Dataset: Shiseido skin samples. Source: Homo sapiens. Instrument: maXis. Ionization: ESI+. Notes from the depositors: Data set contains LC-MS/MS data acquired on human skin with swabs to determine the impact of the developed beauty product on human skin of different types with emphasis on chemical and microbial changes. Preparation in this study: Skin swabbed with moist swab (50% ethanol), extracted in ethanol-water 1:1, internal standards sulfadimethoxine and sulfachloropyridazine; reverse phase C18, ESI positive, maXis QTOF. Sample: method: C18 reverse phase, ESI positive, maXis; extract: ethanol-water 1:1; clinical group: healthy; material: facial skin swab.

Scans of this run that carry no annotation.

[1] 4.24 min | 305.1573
207.1060(6) 218.0329(5) 239.9379(4)
254.8776(4) 265.7836(2) 269.9210(15)
282.9287(12) 285.0609(4) 286.9379(6)
305.1599(100)

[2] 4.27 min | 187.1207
134.9294(8) 136.9573(21) 144.9827(15)
145.1007(21) 152.9559(10) 170.9706(16)
187.1240(100)

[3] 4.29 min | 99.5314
79.0183(42) 88.0229(100) 90.0204(11)
90.9532(4) 96.0150(3) 97.0355(16)

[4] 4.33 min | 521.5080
103.0758(13) 133.0860(15) 161.1158(14)
183.0783(9) 221.1427(11) 222.1418(10)
290.1792(12) 309.1127(17) 433.9373(12)
455.8922(10) 480.4781(9) 498.4959(100)
507.4962(93) 507.9926(24) 508.5044(11)
511.5197(10) 518.6797(14) 519.8467(11)

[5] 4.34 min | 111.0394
87.0040(23) 88.0237(100) 96.0114(29)
97.0282(55) 99.0159(15) 100.0335(22)
100.0671(8)

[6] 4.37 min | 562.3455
103.0768(91) 117.0898(29) 121.0762(25)
133.0860(100) 147.1008(54) 175.0958(34)
177.1153(29) 185.1075(33) 202.1196(25)
247.8742(23) 289.1312(26) 341.2323(23)
344.2369(23) 349.9011(29) 398.4702(28)
434.2392(23) 461.8061(26) 559.3017(42)

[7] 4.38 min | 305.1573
92.0668(2) 137.1008(8) 140.0038(9)
193.1512(4) 202.1100(13) 212.9553(11)
235.9935(8) 239.8764(12) 258.9362(11)
259.9021(11) 267.0689(7) 282.0077(11)
286.9330(8) 305.1569(100)

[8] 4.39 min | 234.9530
90.9738(21) 93.0702(16) 114.9559(26)
155.9554(18) 163.0144(17) 164.9277(23)
189.0450(14) 195.0455(11) 198.9301(48)
208.0669(17) 212.9554(31) 216.9387(20)
218.9418(24) 234.9530(100)

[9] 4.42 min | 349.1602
109.0287(13) 110.0344(12) 219.1150(12)
245.8690(13) 248.1190(19) 252.8721(14)
261.8811(17) 263.8340(14) 269.1064(24)
278.8772(18) 284.8603(14) 303.1111(13)
305.8693(16) 309.1302(11) 309.9481(19)
329.8914(13) 331.8930(21) 349.1613(100)

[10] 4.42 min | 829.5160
147.1059(3) 231.0422(3) 301.0488(3)
349.1620(3) 395.7061(3) 411.3325(3)
453.3342(12) 454.3350(11) 455.3392(9)
456.3455(6) 459.1427(3) 471.3447(3)
535.4211(3) 634.9542(3) 688.3771(3)
726.0914(3) 825.9553(3) 829.5178(100)

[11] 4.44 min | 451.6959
103.0759(12) 186.9909(24) 204.9984(14)
214.9860(10) 232.9982(22) 251.0103(16)
275.0128(17) 311.0260(10) 367.0190(13)
410.0348(10) 431.1793(17) 431.6822(29)
437.0046(10) 440.1908(100) 440.2428(11)
440.6893(43) 441.1957(13) 448.7693(27)

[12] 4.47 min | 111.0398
87.0033(18) 88.0230(100) 91.0320(23)
97.0284(17) 100.0313(21)
